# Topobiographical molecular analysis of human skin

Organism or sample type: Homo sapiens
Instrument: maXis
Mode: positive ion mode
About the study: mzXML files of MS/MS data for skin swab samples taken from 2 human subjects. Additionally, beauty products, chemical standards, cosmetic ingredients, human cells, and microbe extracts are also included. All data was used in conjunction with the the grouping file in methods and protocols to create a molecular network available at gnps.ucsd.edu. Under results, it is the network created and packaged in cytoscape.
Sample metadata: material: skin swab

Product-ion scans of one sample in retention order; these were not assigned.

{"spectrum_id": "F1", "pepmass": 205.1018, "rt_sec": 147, "mz_array": [100.9919,104.0304,108.0863,112.9560,113.0299,117.0433,121.0691,123.0811,139.0474,141.0922,145.0170,149.0598,149.0949,161.0634,163.0240,169.0847,171.1009,177.0658,183.0824,187.0962,189.0412,192.0971], "intensity_array": [31,18,16,16,17,20,38,21,20,28,22,18,18,32,26,39,16,17,19,100,34,17]}

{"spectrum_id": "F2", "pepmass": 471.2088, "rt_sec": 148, "mz_array": [111.0581,124.0493,138.9561,155.0648,181.0779,213.1562,230.0597,260.1571,277.1127,283.1154,287.0316,293.1050,342.0682,343.1927,363.1365,393.9637,411.7158,426.1532,441.1609,462.1805,468.2450,469.1649], "intensity_array": [28,29,32,29,29,29,37,31,31,43,35,50,33,32,35,33,37,31,29,31,29,100]}

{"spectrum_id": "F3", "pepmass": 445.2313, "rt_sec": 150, "mz_array": [106.0723,131.0852,133.0850,143.0807,144.0908,147.0788,155.1086,161.0972,167.1047,171.1194,177.1102,189.0884,193.0844,200.1857,235.1344,247.1326,265.1435,266.1476,305.1697,357.1867,427.2069,433.7388], "intensity_array": [3,3,5,5,5,5,5,4,5,4,9,4,5,3,5,24,100,22,4,4,4,4]}

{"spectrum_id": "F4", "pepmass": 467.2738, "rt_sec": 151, "mz_array": [102.0628,110.0715,117.0754,120.0822,123.0483,173.0938,186.0857,202.1243,221.0725,231.0640,267.1495,269.0670,271.0305,283.1631,338.1709,348.1366,366.1893,383.1634,452.0642,455.1808,460.7245,461.7279], "intensity_array": [65,100,59,57,62,54,57,49,54,62,62,62,51,57,59,62,54,54,70,65,73,59]}

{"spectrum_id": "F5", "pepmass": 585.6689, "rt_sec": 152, "mz_array": [115.9808,147.0749,186.1290,221.0783,227.1080,251.1454,284.1415,327.1714,337.1896,352.1729,355.1678,359.2259,373.1460,447.1443,503.7621,504.7755,511.1159,550.3060,579.2001,580.2437,581.9642,582.5687], "intensity_array": [62,62,62,68,65,68,89,62,62,62,100,62,73,73,62,62,65,81,70,70,78,76]}

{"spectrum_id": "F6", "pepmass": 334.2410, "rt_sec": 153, "mz_array": [103.0533,105.0346,107.0820,109.1036,113.9619,149.0578,153.0905,173.1265,177.0579,193.0600,193.1318,199.1293,201.1222,208.0331,215.1275,216.1321,217.1439,219.1402,225.0839,242.1593,273.0337,296.0829], "intensity_array": [9,14,7,11,8,27,8,7,7,8,8,6,9,8,100,16,24,7,10,7,7,8]}

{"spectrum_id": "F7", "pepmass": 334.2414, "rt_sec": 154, "mz_array": [91.0545,105.0345,109.1002,122.0358,149.0591,150.0641,160.1313,163.0503,173.1273,175.0742,199.1366,201.0556,201.1250,215.1280,216.1294,217.1419,219.1345,255.0516,273.1390,277.1160,278.1164,328.1730], "intensity_array": [4,5,7,5,14,8,7,5,10,4,4,4,7,100,16,51,4,4,6,6,5,6]}

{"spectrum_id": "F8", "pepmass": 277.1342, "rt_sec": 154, "mz_array": [103.0548,104.0548,114.0745,116.0685,120.0801,121.0832,139.0710,141.0899,166.0858,167.0887,173.0571,189.0917,192.0476,197.1171,198.1233,201.1177,226.1502,231.1112,233.1642,257.2457,260.0705,261.1521], "intensity_array": [20,9,9,7,100,13,8,7,59,11,7,7,7,7,8,7,7,53,7,7,8,7]}

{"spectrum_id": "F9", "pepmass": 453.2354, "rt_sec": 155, "mz_array": [132.0850,141.1017,143.0806,163.9019,195.0625,208.1708,253.1469,315.0387,341.0614,341.6726,350.0791,354.7220,364.9915,377.0195,438.2718,440.6975,451.2029], "intensity_array": [88,88,76,80,76,76,76,84,76,100,76,80,76,88,84,84,76]}

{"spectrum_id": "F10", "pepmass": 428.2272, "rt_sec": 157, "mz_array": [133.0854,148.0603,159.0965,169.0993,184.0775,211.1071,212.0180,226.1045,226.1562,228.0738,242.1162,247.1443,248.1455,302.0829,302.1071,326.1773,353.1063,371.8951,399.8457,402.1907,415.2551,420.2271], "intensity_array": [32,34,20,25,35,23,24,85,21,24,25,25,22,22,24,25,24,28,21,21,100,21]}

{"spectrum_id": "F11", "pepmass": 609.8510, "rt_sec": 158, "mz_array": [110.0730,141.1016,156.0760,159.1014,178.1295,223.1547,246.1293,251.1497,268.1130,269.1198,298.1378,362.1890,363.1893,365.1355,366.1391,423.2331,502.2322,527.6302,529.2878,560.9058,607.1646,607.3328], "intensity_array": [66,42,60,30,39,100,37,74,51,45,73,80,31,45,40,62,35,32,43,62,31,30]}

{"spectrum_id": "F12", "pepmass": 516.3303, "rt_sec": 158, "mz_array": [99.0424,123.0437,133.0853,136.0767,156.1262,177.1100,215.0654,261.1316,268.1157,269.0796,269.1233,271.1167,271.1643,286.1743,318.2260,387.7414,471.7133,497.5116,499.2742,500.2742,501.2686,502.2768], "intensity_array": [9,9,14,11,9,17,9,14,30,10,15,41,11,10,11,11,10,9,100,16,21,11]}

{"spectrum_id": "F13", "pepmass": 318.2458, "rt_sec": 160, "mz_array": [117.0645,130.0641,132.0777,142.0610,146.0621,157.1341,158.0624,159.0916,170.0708,171.1035,188.0724,199.1329,200.1349,203.0989,205.0963,228.0616,270.1261,272.1744,273.0468,301.1510,302.1580,316.1281], "intensity_array": [5,11,9,6,7,8,5,11,5,5,28,100,23,5,46,5,6,9,5,22,5,9]}

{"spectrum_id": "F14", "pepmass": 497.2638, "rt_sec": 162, "mz_array": [104.0709,110.0726,120.0816,125.0009,130.0636,139.0427,200.0363,201.1236,209.1371,213.1282,230.9590,265.1511,267.1543,279.1264,297.1428,366.1544,378.2169,394.6542,454.1849,459.2186,483.2647,495.2410], "intensity_array": [30,41,57,34,27,26,24,61,49,24,24,27,87,39,31,27,31,27,30,28,26,100]}

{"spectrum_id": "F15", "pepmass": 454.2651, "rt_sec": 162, "mz_array": [102.0546,110.0707,120.0790,141.1037,156.0762,169.0967,212.1213,223.1510,239.0847,249.1264,262.1329,270.1411,280.1411,331.6845,336.1767,419.2190,419.7191,420.2172,423.2329,424.2375,448.2381,448.9056], "intensity_array": [16,59,37,15,58,20,24,18,39,26,37,18,64,21,34,23,27,16,100,27,66,17]}

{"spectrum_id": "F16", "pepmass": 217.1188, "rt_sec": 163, "mz_array": [99.0424,101.0614,105.0345,111.0437,115.0537,116.0602,127.0520,127.0709,144.0524,147.0434,151.0384,155.0680,156.0776,159.0416,159.0820,173.0806,174.0810,183.0791,187.0766,189.0911,199.0971,201.0939], "intensity_array": [8,9,8,55,21,9,13,9,8,9,8,50,8,14,13,100,42,9,9,14,20,15]}

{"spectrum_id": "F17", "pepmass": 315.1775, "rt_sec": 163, "mz_array": [103.0547,105.0324,109.0287,120.0798,121.0847,131.0490,135.0442,145.0581,149.0588,154.9780,161.0936,211.0735,212.0760,225.0931,236.0751,237.0910,249.1146,253.1173,279.1384,280.1414,298.1512,313.1575], "intensity_array": [19,14,7,56,9,12,7,9,41,8,8,42,8,17,10,14,12,11,100,14,11,9]}

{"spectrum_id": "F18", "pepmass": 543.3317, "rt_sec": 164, "mz_array": [111.0414,133.0863,155.0697,167.0688,177.1124,181.0480,199.0955,221.1363,239.1458,243.1228,261.1324,287.1461,305.1555,325.1779,349.1851,350.1886,389.2267,498.5002,499.2748,500.2798,528.2521,541.1878], "intensity_array": [20,100,36,34,48,25,18,20,25,26,52,21,86,19,41,22,17,25,24,17,20,21]}

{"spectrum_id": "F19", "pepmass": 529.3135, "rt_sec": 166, "mz_array": [104.9939,129.1019,134.0482,181.0500,183.1196,185.1294,205.0986,230.1543,241.0685,251.1548,254.1443,257.1642,296.1651,343.1084,383.1008,410.2125,468.5366,518.5817,521.2972,526.2936,527.1614,527.2916], "intensity_array": [8,13,9,26,8,12,8,9,10,9,8,8,8,10,11,8,8,8,8,100,8,50]}

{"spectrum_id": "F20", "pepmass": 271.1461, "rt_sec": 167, "mz_array": [120.0802,126.0448,133.0877,144.0740,145.0153,160.0559,163.0258,166.0905,189.0454,192.0890,196.0858,197.0474,199.1004,205.0161,219.0838,233.0650,247.2224,249.1154,251.0732,252.1294,263.1448,269.1300], "intensity_array": [26,29,36,29,35,29,37,29,49,27,30,27,29,28,31,100,54,29,28,27,29,29]}

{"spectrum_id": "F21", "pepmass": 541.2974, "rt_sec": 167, "mz_array": [105.0326,156.0753,157.0593,173.0937,181.0470,213.1601,219.1004,227.1230,265.1708,281.1440,283.1523,295.1533,305.1578,323.1109,323.1401,359.0978,387.7143,480.4590,484.7477,485.7378,507.4870,539.2711], "intensity_array": [53,79,53,56,79,53,67,63,56,67,79,53,79,60,86,53,53,58,100,79,53,70]}

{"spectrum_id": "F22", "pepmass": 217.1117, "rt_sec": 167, "mz_array": [111.0457,120.0780,131.0497,141.0687,155.0689,156.0791,163.0757,169.0631,173.0800,174.0863,175.0347,188.0870,198.1261,199.0965,212.9599,215.1531,217.1080], "intensity_array": [11,4,4,4,18,4,5,4,23,8,4,5,4,5,4,4,100]}

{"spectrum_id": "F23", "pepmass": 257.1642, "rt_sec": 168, "mz_array": [90.0538,101.0696,104.0609,104.0772,111.0805,112.0835,113.0216,119.0845,128.1064,129.0660,129.0929,130.0488,130.0693,136.1209,146.0976,147.0765,192.1056,195.1431,210.0541,216.0611,219.1081,231.0983], "intensity_array": [7,18,6,6,100,12,5,5,6,44,6,20,9,5,7,15,6,6,6,5,6,6]}

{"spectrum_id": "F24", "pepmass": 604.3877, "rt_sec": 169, "mz_array": [97.0639,99.0415,129.0536,133.0860,155.0648,167.0670,177.1117,201.0938,221.1342,243.1264,261.1375,287.1405,305.1612,423.1986,481.2516,549.8486,557.3143,580.7127,587.3267,588.3335,589.3375,590.3539], "intensity_array": [7,13,13,9,9,9,8,7,10,10,11,7,21,8,11,7,9,7,100,50,25,12]}

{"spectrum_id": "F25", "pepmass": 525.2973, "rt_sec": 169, "mz_array": [116.0706,136.0748,171.1512,181.0526,199.1449,219.1108,221.0486,237.1145,280.1440,283.1525,284.1370,291.1567,299.1492,305.2423,343.1057,362.2022,481.1432,513.8115,519.5735,520.0086,522.6233,523.2590], "intensity_array": [58,51,54,100,90,68,46,54,59,66,59,44,47,44,44,56,42,49,44,44,42,66]}

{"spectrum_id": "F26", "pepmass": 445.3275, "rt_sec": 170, "mz_array": [147.0820,185.1626,201.1208,209.0753,213.1583,214.1643,215.0742,215.1376,233.1490,234.1537,235.1475,288.1149,314.2077,315.2160,324.6922,332.2116,394.7096,412.1893,427.2890,428.2905,429.2944,443.2511], "intensity_array": [4,16,14,6,31,5,4,9,100,13,4,4,18,5,4,8,5,4,15,9,4,7]}

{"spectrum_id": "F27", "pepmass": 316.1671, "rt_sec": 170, "mz_array": [106.0326,113.0574,133.0883,140.0809,149.0590,151.1044,152.0369,159.0913,160.0885,197.1143,215.0830,219.0108,274.1320,283.1521,285.0421,293.0596,303.1444,304.1491,305.1550,306.1684,313.3259,314.1479], "intensity_array": [22,23,27,24,100,24,22,26,21,22,22,24,21,22,25,26,22,21,49,21,26,79]}

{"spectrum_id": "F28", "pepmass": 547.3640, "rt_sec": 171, "mz_array": [133.0860,134.0894,175.0956,177.1121,178.1160,179.1149,221.1377,222.1446,265.1643,283.1750,284.1968,309.1920,327.2016,353.2186,371.2280,397.2450,415.2515,416.2554,441.2733,459.2794,503.3034,545.1989], "intensity_array": [100,12,10,85,14,5,23,7,15,5,5,17,7,6,12,17,6,6,6,12,13,8]}

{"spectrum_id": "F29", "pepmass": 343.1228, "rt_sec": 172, "mz_array": [105.0334,108.0208,119.0822,140.0466,143.1006,145.0484,155.0705,163.0757,164.0822,175.0267,181.0495,182.0520,199.0614,226.0873,277.0629,295.6793,297.1178,313.1152,325.0940,326.0927,341.1911,341.2669], "intensity_array": [12,3,3,5,5,3,6,27,5,3,100,9,9,4,3,3,5,3,11,5,5,3]}

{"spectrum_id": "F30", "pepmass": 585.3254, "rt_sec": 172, "mz_array": [95.0259,98.0969,109.1056,110.0693,151.0360,164.1120,182.0825,193.0324,195.0236,228.1006,251.1232,291.1601,295.1736,323.1447,341.1824,363.2121,366.1414,398.2448,468.2738,479.1783,490.9349,515.3403], "intensity_array": [85,68,59,68,62,62,71,62,65,59,65,74,62,91,68,59,100,62,71,71,85,68]}

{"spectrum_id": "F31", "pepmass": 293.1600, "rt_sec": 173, "mz_array": [107.0676,129.0228,141.0520,153.0930,188.0988,189.0446,190.9635,195.1208,210.1186,221.1379,227.0988,233.0692,236.1058,236.1638,241.1332,248.1077,251.0815,255.2293,281.0950,285.1577,288.3039,291.1173], "intensity_array": [32,32,33,33,44,81,35,43,40,40,35,36,35,40,35,35,35,36,40,100,41,43]}

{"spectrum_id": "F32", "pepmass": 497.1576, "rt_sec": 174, "mz_array": [108.0194,110.0388,110.0735,111.0477,121.0845,132.1017,138.0327,140.0448,153.0546,167.0814,181.0493,182.0542,199.0583,207.0737,253.1342,303.0788,325.0912,343.1041,344.1122,351.2146,438.2177,495.1953], "intensity_array": [3,3,2,2,2,3,3,4,9,2,100,7,16,2,2,2,13,15,5,3,3,2]}

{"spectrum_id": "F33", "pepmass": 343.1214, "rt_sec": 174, "mz_array": [97.0639,105.0334,123.1177,131.9502,133.0869,140.0466,143.1099,146.0447,163.0751,181.0491,182.0528,191.0900,199.0632,200.0636,200.1320,209.1243,239.1461,307.0757,325.0896,327.0949,341.1581,341.1976], "intensity_array": [4,20,4,5,6,8,4,5,42,100,12,7,6,6,4,5,4,4,16,6,7,9]}

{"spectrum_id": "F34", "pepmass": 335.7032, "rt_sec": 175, "mz_array": [132.0576,133.0863,147.0483,164.0750,182.0664,189.0452,197.1032,203.0733,208.0988,220.1199,230.1124,252.1256,261.8293,263.1479,274.1377,316.1813,316.6845,324.6951,327.1711,327.6723,328.1778,328.6753], "intensity_array": [6,20,6,6,7,9,12,7,7,12,18,16,7,8,25,28,20,15,100,15,7,8]}

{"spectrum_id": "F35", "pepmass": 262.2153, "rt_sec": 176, "mz_array": [107.0861,109.0994,125.0943,127.1113,129.0025,130.9495,131.0405,137.1014,154.0711,174.1362,182.1065,197.1129,201.0781,207.1422,209.1563,227.1638,228.1658,232.0390,235.0582,239.8814,260.1503,260.1891], "intensity_array": [6,10,6,21,7,6,6,7,8,7,100,11,6,6,14,37,12,6,11,6,13,8]}

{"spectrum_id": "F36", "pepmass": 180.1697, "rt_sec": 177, "mz_array": [101.0950,107.0698,108.0763,110.0004,111.0140,113.0342,119.0019,119.0544,125.0378,126.0440,128.0579,131.0395,141.0686,145.0153,145.1199,154.0747,157.0556,163.0271,163.1335,164.1362,171.0671,175.0648], "intensity_array": [9,70,4,3,3,4,3,7,3,12,8,4,3,8,5,34,5,6,100,12,3,9]}

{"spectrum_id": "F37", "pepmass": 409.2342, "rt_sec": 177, "mz_array": [113.0271,129.0234,131.0356,147.0322,149.0539,157.0517,179.0901,181.1232,193.0793,201.0795,203.0705,219.0893,237.1106,238.0987,247.0844,248.0883,265.0934,277.1588,363.2072,364.2103,384.2688,407.2137], "intensity_array": [7,13,20,12,8,6,7,7,6,11,6,10,7,7,100,8,22,7,12,9,6,6]}

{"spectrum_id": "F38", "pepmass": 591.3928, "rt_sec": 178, "mz_array": [113.0595,123.0922,125.0723,133.0848,155.1168,175.0975,177.1113,178.1125,221.1391,249.1705,265.1665,309.1897,310.1981,353.2137,397.2337,441.2609,459.3039,486.3029,508.2832,526.5850,539.3122,547.3278], "intensity_array": [23,15,15,74,15,26,100,21,26,19,22,34,18,23,22,18,22,20,15,17,15,24]}

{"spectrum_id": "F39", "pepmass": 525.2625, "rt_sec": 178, "mz_array": [107.0491,122.0353,135.0813,137.0603,138.0610,151.0759,175.0739,181.0501,189.0909,199.0618,199.1471,219.0995,267.1499,283.1119,295.1313,296.1387,327.1587,328.1654,329.1540,343.1017,365.1339,369.1712], "intensity_array": [15,15,12,77,11,25,13,15,21,12,12,13,12,13,32,13,100,33,13,14,28,13]}

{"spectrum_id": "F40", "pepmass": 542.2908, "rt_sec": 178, "mz_array": [110.0714,129.1018,130.0750,137.0595,145.0695,163.0731,189.0909,191.1201,221.1166,265.0832,295.1270,327.1583,328.1618,345.1689,364.1810,397.8838,443.8951,459.2613,463.7074,486.5703,512.9600,537.5361], "intensity_array": [9,8,10,33,9,12,18,10,12,12,14,100,26,44,10,8,8,10,11,9,10,9]}

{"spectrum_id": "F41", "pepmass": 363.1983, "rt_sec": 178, "mz_array": [103.0515,118.0863,122.0328,124.0492,131.0493,133.0655,135.0813,137.0601,138.0627,151.0724,163.0741,181.0992,185.1212,187.0876,195.1069,202.0745,263.1085,282.0945,291.0977,295.1288,296.1384,327.1611], "intensity_array": [10,10,13,11,10,28,15,100,16,14,30,10,11,12,10,12,21,21,10,30,26,10]}

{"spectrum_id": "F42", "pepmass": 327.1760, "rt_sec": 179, "mz_array": [97.9906,105.0692,107.0703,108.0719,133.0643,135.1160,137.0586,138.9842,163.1327,164.1343,169.1406,185.1158,197.1339,207.1394,216.1281,224.1633,263.1221,285.2750,286.2821,295.1337,303.2885,325.2021], "intensity_array": [5,5,14,4,12,5,13,4,100,20,5,4,5,4,5,5,5,14,6,10,11,8]}

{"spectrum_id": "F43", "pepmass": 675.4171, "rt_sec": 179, "mz_array": [99.0436,129.0499,133.0862,155.0700,163.0757,177.1103,199.1005,221.1414,283.1787,285.1189,305.1590,309.1844,331.1758,349.1865,393.2149,437.2377,438.2458,481.2677,526.2795,587.3342,631.3570,632.3557], "intensity_array": [53,38,89,36,35,100,44,38,40,33,92,33,48,99,32,36,42,93,33,51,38,39]}

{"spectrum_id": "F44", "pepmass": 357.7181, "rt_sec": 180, "mz_array": [163.0734,181.0564,184.0946,197.1226,199.1797,227.1762,233.0654,252.1260,255.0641,256.1080,263.1518,267.0939,296.1478,338.1930,338.6997,339.1916,346.7075,348.2065,349.1845,349.6863,350.1835,355.2146], "intensity_array": [31,9,9,11,13,13,16,14,14,12,16,10,14,32,13,14,17,10,100,28,15,10]}

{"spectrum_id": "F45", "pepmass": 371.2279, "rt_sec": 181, "mz_array": [107.0883,121.1049,122.0711,133.1012,134.1033,135.1159,137.0949,138.1005,149.1310,150.1357,173.1308,174.1361,184.1351,186.1240,191.1432,192.1458,209.1541,337.1683,337.6681,348.1605,369.1584,369.2244], "intensity_array": [9,9,14,100,24,9,48,11,18,8,10,7,7,9,100,16,34,9,7,37,8,16]}

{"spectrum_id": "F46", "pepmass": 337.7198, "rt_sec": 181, "mz_array": [133.0872,144.0765,166.0887,188.1021,197.1099,210.1203,219.1225,232.1313,233.0662,240.1144,243.1471,254.1415,259.1045,285.1527,314.3437,318.1954,318.6992,326.7137,327.7095,329.1878,329.6905,330.1903], "intensity_array": [11,10,11,21,7,5,5,12,9,5,6,5,5,4,5,24,21,7,6,100,28,14]}

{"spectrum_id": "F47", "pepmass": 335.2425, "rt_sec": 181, "mz_array": [133.0861,166.0911,171.0957,185.1158,206.0448,210.1160,221.1352,223.8566,232.1301,233.1487,274.1682,277.0977,314.6574,318.1961,318.6974,321.1206,326.7068,327.2111,329.1879,329.6892,330.1855,332.8680], "intensity_array": [14,14,6,9,6,10,10,6,15,7,6,7,6,57,13,9,19,11,100,35,8,6]}

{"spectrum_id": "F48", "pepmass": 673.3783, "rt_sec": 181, "mz_array": [103.0532,127.0991,129.1040,133.0853,133.1013,136.0762,155.1142,159.0909,205.0500,259.1157,323.1784,487.1843,541.3270,549.6666,552.6024,566.2769,567.2851,606.2651,665.2620,669.3141,670.8684,671.3525], "intensity_array": [81,54,54,60,54,81,56,56,60,100,54,60,63,58,58,56,54,60,77,54,58,54]}

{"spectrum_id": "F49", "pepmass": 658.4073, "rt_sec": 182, "mz_array": [117.0688,137.0572,186.1261,193.0600,205.0729,224.1483,271.1480,317.1098,321.1374,366.0936,394.1213,399.1975,428.2158,460.9842,496.7979,505.1593,547.2828,553.5845,558.3567,581.0576,655.8449,656.3389], "intensity_array": [100,70,79,61,64,70,64,79,64,70,64,64,64,64,64,64,73,64,73,70,82,76]}

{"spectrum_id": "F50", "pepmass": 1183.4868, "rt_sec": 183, "mz_array": [167.0707,173.0596,185.0427,205.0887,207.0878,217.0818,265.1077,266.1096,309.0913,401.1594,419.1698,420.1731,440.1420,441.1516,598.2499,599.2609,603.2047,604.2078,605.2134,606.2144,890.8165,891.3047], "intensity_array": [4,2,2,3,3,2,3,4,2,3,2,2,3,7,5,3,100,32,12,2,3,2]}

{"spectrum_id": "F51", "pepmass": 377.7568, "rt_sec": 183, "mz_array": [113.0582,133.0864,177.0894,177.1118,193.0841,208.0976,221.1152,241.1313,247.1426,252.1277,263.1472,331.1735,349.1868,360.2067,360.7081,361.2086,368.7197,369.2205,371.1976,371.6984,372.2008,375.1968], "intensity_array": [6,8,11,7,8,6,10,10,7,8,7,6,11,88,33,11,49,28,100,42,7,7]}

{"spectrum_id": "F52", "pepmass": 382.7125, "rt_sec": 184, "mz_array": [99.0457,133.0858,208.1087,219.1226,220.0860,296.0965,296.1547,305.6801,307.6960,309.1345,310.0873,315.1162,318.6731,330.9086,341.1420,371.1974,371.6993,372.2009,380.1794,380.2139,380.2647,381.1806], "intensity_array": [8,12,9,11,9,10,16,9,9,9,23,9,10,11,9,59,100,33,11,26,13,24]}

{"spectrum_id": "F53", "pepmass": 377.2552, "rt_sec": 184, "mz_array": [133.0861,150.0700,171.0988,189.1114,193.0888,216.1050,221.1120,233.1290,234.1327,248.1404,285.1589,318.1654,318.6624,349.1862,360.2054,360.7144,361.2058,368.7194,369.2214,371.1991,371.6991,375.2013], "intensity_array": [16,9,17,14,13,19,11,18,10,44,11,10,12,15,68,13,10,34,11,100,27,12]}

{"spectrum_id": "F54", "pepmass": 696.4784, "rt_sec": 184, "mz_array": [133.0853,134.0849,167.0655,177.1116,219.1289,221.1372,265.1658,277.1641,282.0725,293.2161,299.0859,371.2226,398.2368,503.3034,529.3313,577.2538,600.6891,675.3774,679.4121,680.4123,681.4126,682.4291], "intensity_array": [9,6,4,12,5,13,5,4,4,4,4,6,5,5,5,4,7,4,100,40,7,4]}

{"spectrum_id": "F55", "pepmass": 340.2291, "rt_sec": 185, "mz_array": [102.0686,124.0795,133.0859,134.0862,146.0936,155.0984,163.0749,164.1049,168.1059,177.1126,178.1136,181.0474,195.1178,199.1246,219.1219,221.1377,243.1505,265.1658,296.1862,309.1899,318.1972,338.1054], "intensity_array": [28,13,100,5,12,39,22,6,6,67,5,5,6,50,5,34,17,12,5,5,8,10]}

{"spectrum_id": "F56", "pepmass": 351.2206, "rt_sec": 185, "mz_array": [133.0861,134.0884,144.0752,155.0987,166.0895,177.1099,188.1019,210.1150,221.1375,222.1449,232.1307,243.1514,254.1360,265.1682,307.6646,318.1963,329.1847,340.2106,340.7117,341.2103,348.7281,349.1634], "intensity_array": [24,10,15,13,22,31,21,14,38,13,19,24,13,12,9,11,10,100,59,22,13,17]}

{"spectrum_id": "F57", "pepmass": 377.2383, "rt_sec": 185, "mz_array": [97.0988,98.1028,107.0840,109.0953,120.0852,125.0949,128.1481,131.0838,142.0740,153.0919,166.0878,171.1011,172.1052,189.1118,190.1150,194.0973,213.1048,248.1416,257.0940,324.2052,360.1985,373.1458], "intensity_array": [14,5,8,11,6,15,5,5,8,8,12,84,24,100,23,7,6,25,8,6,6,7]}

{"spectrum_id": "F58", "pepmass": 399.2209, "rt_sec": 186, "mz_array": [99.0444,123.9850,177.1122,185.1147,196.1302,211.0941,211.1358,212.0993,223.0959,239.0891,243.1219,259.2054,274.1386,298.0944,305.1346,325.3015,330.8363,372.2208,376.1975,382.2216,383.1603,397.2134], "intensity_array": [7,8,11,29,8,100,7,10,9,17,8,8,8,9,10,8,8,9,8,9,30,10]}

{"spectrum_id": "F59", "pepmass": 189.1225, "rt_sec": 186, "mz_array": [97.1004,98.1038,101.0910,104.0731,107.0871,108.9459,122.9843,125.0961,126.0987,126.9603,135.0801,139.9822,143.1092,145.9270,149.9627,153.0917,161.0510,163.9452,167.9764,171.1020,187.1205], "intensity_array": [19,12,6,6,7,5,5,100,9,5,10,7,6,5,5,5,6,6,5,25,5]}

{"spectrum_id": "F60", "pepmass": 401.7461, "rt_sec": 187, "mz_array": [99.0438,133.0850,177.1138,239.0920,252.1266,285.1597,296.1562,305.1582,307.1677,318.1599,349.1839,382.2192,382.7208,383.2202,390.7332,391.2345,391.7343,393.2115,393.7119,394.2136,399.2435,399.7487], "intensity_array": [3,7,6,5,3,5,5,5,3,8,5,14,15,6,15,15,4,100,39,12,5,4]}

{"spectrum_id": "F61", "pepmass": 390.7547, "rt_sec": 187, "mz_array": [122.0659,133.0861,177.1128,217.1060,218.1145,221.1363,230.1168,241.1368,252.1281,263.1494,274.1411,285.1599,296.1562,305.1645,307.6794,318.1691,338.1930,360.2115,375.1957,382.2201,382.7208,383.2202], "intensity_array": [6,13,18,8,7,5,7,13,12,10,9,12,6,5,6,5,6,5,6,100,49,12]}

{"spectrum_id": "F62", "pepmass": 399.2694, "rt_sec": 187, "mz_array": [133.0840,144.0750,177.1106,185.1154,219.1198,239.0893,252.1239,274.1441,296.1563,303.1458,305.1660,382.2179,382.7213,383.1454,383.2204,390.7332,391.2333,391.7355,392.2311,393.2118,393.7130,394.2155], "intensity_array": [10,3,4,5,4,7,6,6,6,3,3,51,23,4,6,49,12,8,3,100,27,4]}

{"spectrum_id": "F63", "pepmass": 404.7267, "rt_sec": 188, "mz_array": [99.0444,133.0883,153.0537,208.0992,239.0936,248.0390,260.1187,265.1384,274.1384,303.1432,307.6718,318.6697,347.1727,357.0286,389.2111,393.2110,393.4508,393.7105,394.2119,401.7331,402.2223,402.7214], "intensity_array": [12,23,13,23,12,14,12,15,13,14,13,13,13,13,13,100,13,97,53,21,21,26]}
